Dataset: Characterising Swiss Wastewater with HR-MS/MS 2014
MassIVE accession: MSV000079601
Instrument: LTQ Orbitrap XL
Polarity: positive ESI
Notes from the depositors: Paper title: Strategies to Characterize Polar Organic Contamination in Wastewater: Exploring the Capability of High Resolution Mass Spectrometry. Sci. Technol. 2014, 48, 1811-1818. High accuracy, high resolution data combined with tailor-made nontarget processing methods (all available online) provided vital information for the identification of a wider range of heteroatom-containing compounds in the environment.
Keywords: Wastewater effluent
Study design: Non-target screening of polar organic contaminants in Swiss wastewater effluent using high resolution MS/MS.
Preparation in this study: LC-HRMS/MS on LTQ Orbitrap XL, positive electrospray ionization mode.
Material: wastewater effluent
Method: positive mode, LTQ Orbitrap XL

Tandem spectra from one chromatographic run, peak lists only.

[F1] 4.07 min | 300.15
strong (>30%): 281.9936
medium (5-30%): 148.0183 196.9655 203.2135 211.0092 225.0322 234.0614 240.0757 243.0320 254.0938 256.0378 261.8510 264.1904 268.0070 271.9191 283.0593 284.7991
weak (<5%): 219.0821

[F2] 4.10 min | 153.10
strong (>30%): 94.9822 110.8784 125.0309 134.9987
medium (5-30%): 82.9687 83.9850 96.9611 120.8740
weak (<5%): 69.9650 91.8699 93.0353 107.0000 109.0251

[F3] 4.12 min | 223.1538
strong (>30%): 139.9571 142.8785 206.9210
medium (5-30%): 125.9417 152.9124 164.8887 178.9428 180.9370 182.9340 188.9829 192.9123 196.9850 207.9819
weak (<5%): 97.9971 162.8808 167.0324 168.8979 181.9094

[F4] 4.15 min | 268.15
strong (>30%): 249.9528 250.9045
medium (5-30%): 116.9636 177.0257 190.8893 222.0947 223.0142 226.0162 231.9396 232.9157 236.0245 236.9198
weak (<5%): 120.9587 175.0168 182.9577 206.0057 208.0208 239.0285

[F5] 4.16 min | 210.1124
strong (>30%): 169.9841 193.9244
medium (5-30%): 120.8492 125.9655 147.9295 152.0229 165.9291 167.0323 167.9780 179.9461 183.9949 185.0568 194.8770
weak (<5%): 114.0828 134.1024 150.9417 154.1211 168.9693

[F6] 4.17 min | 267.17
strong (>30%): 248.9759
medium (5-30%): 179.1157 179.9110 181.8888 207.0177 209.0748 211.0519 221.0251 222.9148 230.9862 235.0485 239.0722 250.0920
weak (<5%): 154.9672 208.0318 221.9279 223.8956 235.9523

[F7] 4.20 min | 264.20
strong (>30%): 91.0539 172.1329
medium (5-30%): 135.0912

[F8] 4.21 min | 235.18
strong (>30%): 85.9365 179.0598 216.9501
medium (5-30%): 138.0565 149.9755 174.9467 189.0380 190.9291 191.9775 192.9241 202.9593 207.0512 217.9185
weak (<5%): 160.9953 175.8676 176.9483 178.0040 220.1452

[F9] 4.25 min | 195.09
strong (>30%): 137.8485 176.9554
medium (5-30%): 89.0054 132.9481 134.9367 139.0211 148.9689 151.0315 152.8193 162.9996 164.9522 166.9004 178.0708
weak (<5%): 109.9754 113.0487 123.0172 136.9031 150.0625

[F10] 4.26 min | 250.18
strong (>30%): 90.8841 158.0012 232.0135
medium (5-30%): 161.9563 175.9660 179.9353 189.9707 203.9737 206.0422 208.0946 217.9343 221.9985 232.9847 235.0427
weak (<5%): 164.0087 188.0978 191.9275 214.0202

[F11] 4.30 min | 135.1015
strong (>30%): 106.9415 116.9505
medium (5-30%): 59.0865 72.9778 92.9941

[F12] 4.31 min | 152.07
strong (>30%): 109.9220 133.8749 134.8800
medium (5-30%): 105.9409 124.0112
weak (<5%): 119.9892 124.8449

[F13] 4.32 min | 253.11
strong (>30%): 235.0063
medium (5-30%): 153.0624 197.0216 206.9626 208.9797 210.0183 216.9625 221.0537 236.0718
weak (<5%): 148.9940 167.9748 170.9569 179.0774 193.0242 198.8533 205.0236 211.1815 225.0587

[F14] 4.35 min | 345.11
strong (>30%): 287.1429 327.0409
medium (5-30%): 186.9130 255.2791 268.9597 273.1130 283.2071 285.0627 299.0135 301.0930 309.0394 313.0592 317.0122 328.0587
weak (<5%): 185.9881 256.0270 259.2155 300.0523

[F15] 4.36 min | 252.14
strong (>30%): 233.9954 235.0068
medium (5-30%): 148.9276 162.9566 189.9732 192.0802 206.0283 208.1896 216.1643 224.1927
weak (<5%): 129.0320 152.0734 159.0823 165.0728 178.1158 193.0623 221.9997 237.0847

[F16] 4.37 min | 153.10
strong (>30%): 108.9045 134.8960
medium (5-30%): 68.9912 81.0105 92.9354 94.9380 97.0246 106.9509 111.0509 120.8662 124.9475 135.8483
weak (<5%): 96.0553

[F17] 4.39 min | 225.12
strong (>30%): 206.9310
medium (5-30%): 160.9704 165.0536 179.0911 180.8655 183.0617 188.9823 192.9998 196.9315
weak (<5%): 125.9418 140.0160 146.9875 152.9329 163.0987 167.0461 195.0638 208.0328 209.9884

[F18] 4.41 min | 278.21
strong (>30%): 136.0438 260.0048
medium (5-30%): 90.9599 136.9348 183.9230 185.9839 210.0984 218.0245 231.9848 234.0232 242.0889 250.0445 261.0435
weak (<5%): 189.9715 204.0142 213.9406 233.0199 245.9401

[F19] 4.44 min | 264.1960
strong (>30%): 171.9524 245.9599
medium (5-30%): 90.8655 118.9215 144.0182 174.8370 204.0338 218.0614 219.9856 226.0450 228.0056 247.0006
weak (<5%): 135.0877 174.0113 199.9689 206.0218 231.9943 236.0505

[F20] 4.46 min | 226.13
strong (>30%): 134.9644 207.9574
medium (5-30%): 90.9889 133.9116 165.9851 169.9002 179.9492 181.0533 184.0740 189.9779 193.9225 195.9826 198.0294 208.8912
weak (<5%): 142.0083 144.0475 164.0026 182.0181

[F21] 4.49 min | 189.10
strong (>30%): 160.9359 170.9187
medium (5-30%): 129.9191 130.9326 132.0063 142.9313 143.9485 144.9708 145.9764 146.9847 147.9191 156.9805 159.9729 171.8723 173.9829
weak (<5%): 116.9487 119.9909 133.0595

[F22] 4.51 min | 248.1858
strong (>30%): 118.9803 149.9573 204.0177 231.9444
medium (5-30%): 116.8947 130.1033 131.9665 157.9799 164.0140 164.9180 190.0171 190.9202 207.0186 208.0400 213.9958 217.9518 222.0231 233.1017

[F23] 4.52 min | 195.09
strong (>30%): 137.9635 176.9249
medium (5-30%): 88.9099 109.9870 132.8901 135.0068 148.8861 151.1068 151.9971 152.8807 163.0079 167.0747 177.9562 180.0502
weak (<5%): 105.0017 107.0094 122.9778 138.9381

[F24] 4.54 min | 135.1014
strong (>30%): 92.9625 106.8616
medium (5-30%): 69.0181 78.8972 116.9387

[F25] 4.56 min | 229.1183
strong (>30%): 156.8764 186.8816 210.9144
medium (5-30%): 92.0313 132.8524 145.0797 147.0186 151.0328 164.9359 168.9121 183.0130 184.9918 193.0182 196.9563 201.0543 212.0761 214.1067
weak (<5%): 181.0966

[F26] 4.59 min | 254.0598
strong (>30%): 146.9022 155.8129 187.8859 190.0058 193.8756 235.8984
medium (5-30%): 107.9045 145.9075 147.9042 160.0059 196.8846 197.9910 208.0139 211.0420 236.9520
weak (<5%): 91.8899 93.9706 218.1520

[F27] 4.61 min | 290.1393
strong (>30%): 167.9597 169.0063 272.9736
medium (5-30%): 244.8995 262.9373
weak (<5%): 149.9767 150.9933 230.9489 246.0900 246.8528 248.0797 254.7613 259.1492 273.8800

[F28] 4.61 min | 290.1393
strong (>30%): 168.1017 169.1051
medium (5-30%): 161.8421 187.1012 201.9157 273.1333
weak (<5%): 108.8795 172.9955

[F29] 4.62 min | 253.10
strong (>30%): 209.9123 234.9820
medium (5-30%): 193.0060 195.9755 196.9675 206.9879 207.9104 217.0172 220.9619 236.0249
weak (<5%): 144.0736 171.0773 179.0069 189.0798 191.0335 195.0563 208.9809 225.0613

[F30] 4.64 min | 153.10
strong (>30%): 124.8780 134.9525 135.8573
medium (5-30%): 92.8959 94.9241 106.8706 108.9772 111.0406
weak (<5%): 109.8578 137.9136

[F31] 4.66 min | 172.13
strong (>30%): 125.9238
medium (5-30%): 82.8974 140.9731 153.9359 154.8958
weak (<5%): 88.9591 127.9716

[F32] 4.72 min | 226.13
strong (>30%): 183.9553 207.9799 211.0086
medium (5-30%): 141.9239 150.9078 152.1176 166.0653 169.9489 179.9976 181.8981 183.0117 194.0356 195.7958 196.9718 198.1278 209.0115 210.0110
weak (<5%): 168.1468

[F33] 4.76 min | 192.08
strong (>30%): 145.9403 173.9682
medium (5-30%): 91.9172 119.8736 155.9852 163.9370 174.9098
weak (<5%): 103.8712 118.0134 118.8535 146.9735 147.9539 149.0186 150.0177 159.9263

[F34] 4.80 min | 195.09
strong (>30%): 137.9217 148.9390 176.9297
medium (5-30%): 88.9887 133.0066 134.9749 138.9471 151.0201 152.8531 162.8988 166.9836
weak (<5%): 107.0327 110.0219 113.0887 125.0784 164.9724 177.9360 179.9549

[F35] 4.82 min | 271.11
strong (>30%): 252.9789
medium (5-30%): 224.9221 235.0242 243.0132 253.8976
weak (<5%): 179.0235 195.8380 207.0990 209.9798 211.0215 227.1096 236.0503 238.9611

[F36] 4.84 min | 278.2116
strong (>30%): 118.9160 157.9080 186.0081 260.0105
medium (5-30%): 232.0696 250.1263
weak (<5%): 112.0026 116.9506 148.9971 160.1114 206.0468 214.0906 215.9712 218.0944 219.0200 236.0257 245.8622 261.1023

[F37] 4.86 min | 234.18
strong (>30%): 215.9894 216.9825
medium (5-30%): 176.0704 188.1044 191.9660 199.0305 206.0394
weak (<5%): 83.9952 119.8968 133.0210 162.0593 173.9761 174.9460 178.0506 188.9670 189.9559 201.8752 204.1682

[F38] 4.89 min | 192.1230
strong (>30%): 164.9413 174.9373
medium (5-30%): 117.0719 123.0576 132.9855 133.9577 137.0978 147.0157 148.9795 151.0629 151.9863 160.9205 161.9966 175.9516
weak (<5%): 97.0367 157.0046 163.9335 177.9643

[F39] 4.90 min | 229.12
strong (>30%): 210.9640 212.0612
medium (5-30%): 86.0451 114.9967 132.8597 141.9411 155.9359 157.1016 159.0412 164.9609 168.9942 172.9733 180.9232 183.0226 186.8759 192.9051 196.9959 200.9717

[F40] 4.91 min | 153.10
strong (>30%): 124.8654 134.9633
medium (5-30%): 82.8962 83.9005 92.9375 106.9203 107.8958 108.9813 109.9721 111.0803 122.9613 135.9496
weak (<5%): 70.9692 94.9851 124.0994

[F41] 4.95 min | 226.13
strong (>30%): 169.9313 207.9616 210.9980
medium (5-30%): 147.9937 166.0869 166.9783 179.9969 180.9428 182.0726 183.9445 189.9682 194.0109 196.0566 196.9460 198.0441 209.0261 210.1119
weak (<5%): 153.8783

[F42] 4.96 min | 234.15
strong (>30%): 83.8998
medium (5-30%): 205.9822 215.9695 216.9446
weak (<5%): 174.0405 175.0526 177.1095 178.0039 188.0574

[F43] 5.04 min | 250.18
strong (>30%): 204.0084 232.0368
medium (5-30%): 102.0722 162.0375 163.9167 180.1972 188.9861 190.0098 193.9122 205.9148 206.8970 218.0419 222.1147 235.1120
weak (<5%): 149.9263 165.0407 186.0364 191.9228

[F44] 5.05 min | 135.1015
strong (>30%): 65.0774 71.0425 104.9471 106.9494
medium (5-30%): 58.8999 89.0000 119.0833

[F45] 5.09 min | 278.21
strong (>30%): 185.9990
medium (5-30%): 90.8761 259.9647
weak (<5%): 175.9428 231.9236 250.0477 261.0305

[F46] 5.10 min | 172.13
strong (>30%): 153.9532 154.9061
medium (5-30%): 88.9198 108.8527 111.9214 113.9811 115.9371 126.1007 127.9000 136.8807 143.9846
weak (<5%): 86.9458 97.9720 130.0408 157.0196

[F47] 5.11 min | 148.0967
strong (>30%): 104.9148 122.1153 131.9749
medium (5-30%): 55.0404 73.0344 75.9706 93.8709 105.9811 107.9781 117.9118
weak (<5%): 60.0000 74.0000 79.0833

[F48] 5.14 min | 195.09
strong (>30%): 137.8529 176.9274
medium (5-30%): 133.0578 134.9356 139.0552 148.9787 151.0551 152.9058 166.9072
weak (<5%): 107.0023 125.0804 162.9730 164.8801 179.9490

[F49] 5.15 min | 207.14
strong (>30%): 188.9105
medium (5-30%): 94.9195 102.9464 130.9858 133.0240 134.9194 138.8447 146.9155 148.9356 150.9534 160.9439 162.9888 164.9855 174.8266 178.9414
weak (<5%): 116.8692 120.9314 144.9897

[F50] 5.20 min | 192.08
strong (>30%): 173.9266
medium (5-30%): 155.9656 163.9387
weak (<5%): 80.9262 90.9599 97.8773 116.0032 134.0832 135.9756 145.9449 148.9342 150.0308 160.0038 175.0081

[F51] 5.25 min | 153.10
strong (>30%): 110.8914 125.0100 134.8648
medium (5-30%): 83.8983 92.8852 94.9120 96.8649 106.9931 108.9735 136.0336
weak (<5%): 80.8959 122.9758

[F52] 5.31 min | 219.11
strong (>30%): 161.9259 173.9240 188.9342 200.9687
medium (5-30%): 156.8654 158.9687 160.9187 162.9550 172.9438 175.0338 176.9842 182.9830 189.8559 190.9558 201.9621 202.9135 204.0583
weak (<5%): 140.9388

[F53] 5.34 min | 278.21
strong (>30%): 118.9215 157.9417 260.0139
medium (5-30%): 90.9319 160.0856 178.0083 186.0841 217.9906 231.9630 234.0527 236.0592 250.0376 261.0230
weak (<5%): 149.0939 204.0207 207.9411 241.9885 245.9829

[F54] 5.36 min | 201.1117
strong (>30%): 114.8705 156.8802 160.9688 184.8488
medium (5-30%): 128.8897 133.0471 146.9604 159.0391 174.9763
weak (<5%): 106.9550 142.8917 145.0062 159.8808 173.9569

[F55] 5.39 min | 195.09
strong (>30%): 137.8555 152.9015 176.9345
medium (5-30%): 88.9346 121.0312 123.0430 124.0038 125.0167 132.9147 134.9521 138.9156 148.9299 151.0449 152.0121 158.9792 166.9928
weak (<5%): 98.0124 163.0562

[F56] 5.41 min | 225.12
strong (>30%): 181.0277 207.0142
medium (5-30%): 138.9924 150.9758 153.0071 168.0258 168.9393 179.0203 179.9523 182.9216 189.1074 197.0928
weak (<5%): 147.0734 152.0082 163.0133 164.9774 166.9808 192.8390

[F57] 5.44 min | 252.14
strong (>30%): 233.9812 234.8262
medium (5-30%): 205.9529 210.0425 215.9648 216.9812 219.9508 223.8716
weak (<5%): 116.9862 134.0902 151.9494 174.0074 188.0723 192.0104 194.0164 206.9827 207.9793 220.8655

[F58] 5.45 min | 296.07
strong (>30%): 102.8866 135.9579 187.9723 235.9822 251.0258 278.0043
medium (5-30%): 103.9626 160.8806 161.9318 182.0396 188.9342 190.0135 194.0101 197.8193 219.9621 229.9824 249.9670 278.8730

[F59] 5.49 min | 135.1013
strong (>30%): 93.0207 107.0429 116.8691
medium (5-30%): 79.0373

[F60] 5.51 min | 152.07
strong (>30%): 121.9200 134.9549
medium (5-30%): 80.0093 105.9274 109.9343 123.8517 133.9541
weak (<5%): 92.9974 103.9608 137.0662

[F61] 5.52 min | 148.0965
strong (>30%): 105.0665 121.9835 132.0300
medium (5-30%): 72.9253 93.9369 105.9605 106.9549 107.9185 113.9050 133.1670
weak (<5%): 57.0422 79.9574 82.9700 119.8659

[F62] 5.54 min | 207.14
strong (>30%): 72.8925 130.8974 188.9213
medium (5-30%): 116.8721 132.9467 142.9523 147.0312 148.9789 150.9212 160.9206 165.0167 174.9131 178.9180 191.9844
weak (<5%): 115.1263 145.1067 163.0531 170.9440

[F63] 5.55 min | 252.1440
strong (>30%): 236.0223
medium (5-30%): 123.9733 193.9421 197.9765 207.9332 223.9965 225.0400 226.0430 236.8932
weak (<5%): 165.8930 166.9845 211.0537 211.8817 218.0403

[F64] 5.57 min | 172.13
strong (>30%): 139.8725 143.9147 153.9331 154.9093
medium (5-30%): 74.0355 85.9931 88.0595 88.9713 89.9663 111.9540 112.9177 113.8886 125.9689 127.9281 137.0299 145.0133 156.9529
weak (<5%): 97.9236

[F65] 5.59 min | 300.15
strong (>30%): 202.0852 242.1490 281.9342 283.1078
medium (5-30%): 139.9452 190.9796 194.0616 196.9998 200.0984 200.8415 228.0791 239.1616 240.0854 254.0199 255.1287 258.1580 271.9876 284.9032

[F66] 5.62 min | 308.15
strong (>30%): 197.8426 290.0139
medium (5-30%): 262.0260 264.0395 272.0808 280.1311 291.0015
weak (<5%): 151.9851 169.8778 218.9708 230.0686 237.0049 246.1453 247.9987 263.0524 265.1704 265.8921 272.9580

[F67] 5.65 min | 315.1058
strong (>30%): 155.9334 156.9562 159.9207 218.8654 250.0405 298.0848
medium (5-30%): 112.0152 113.0000 160.8897 187.9456 217.9221 249.0033 270.0083 288.2050 299.1318
weak (<5%): 234.9968 251.9745 280.1560

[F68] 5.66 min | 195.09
strong (>30%): 149.0298 176.9783
medium (5-30%): 88.9374 120.9156 132.9841 134.9337 137.9796 151.1198 152.8495 164.8890 166.9959 178.0004 180.0871
weak (<5%): 106.9544 125.0170 138.9806 149.9195 158.8591

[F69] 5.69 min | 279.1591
strong (>30%): 261.9859
medium (5-30%): 192.9101 193.9904 205.8884 210.0888 215.9099 218.0439 219.9882 233.9655 235.0456 238.1364 239.1032 244.1024 247.9994 251.0497 252.0956 262.8749 264.1378

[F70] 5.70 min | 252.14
strong (>30%): 233.9617
medium (5-30%): 116.9065 118.0097 175.9307 206.1143 224.0103 234.8890
weak (<5%): 135.9027 157.9267 166.0088 174.9820 191.8568 207.1085 210.0879 216.0183 216.8162 220.0182

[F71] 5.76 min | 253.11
strong (>30%): 209.9818 234.9408
medium (5-30%): 188.9727 196.9120 207.0178 210.9467 217.0273 225.0214 235.8940
weak (<5%): 175.0574 176.9615 179.1161 192.9745 199.0441 208.0894 209.0021 217.9620 220.9294

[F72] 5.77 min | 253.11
strong (>30%): 180.0806 182.0963 210.0913
medium (5-30%): 181.0894 207.0652 208.0753
weak (<5%): 53.9284 71.0226 147.1150 149.8117 184.9930 196.1733 207.1578 224.8287

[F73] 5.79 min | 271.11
strong (>30%): 180.0805 210.0912
medium (5-30%): 181.0879 182.0963
weak (<5%): 72.0340 86.1196 175.0891 186.0938 189.2088 221.2145 236.0710

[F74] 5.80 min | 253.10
strong (>30%): 209.9992 234.9484 235.9475
medium (5-30%): 176.9737 196.9848 207.0244 211.0467 217.0598
weak (<5%): 174.9375 189.0295 193.0073 199.1288 205.0515 208.9654 217.9453 221.0887 224.9551
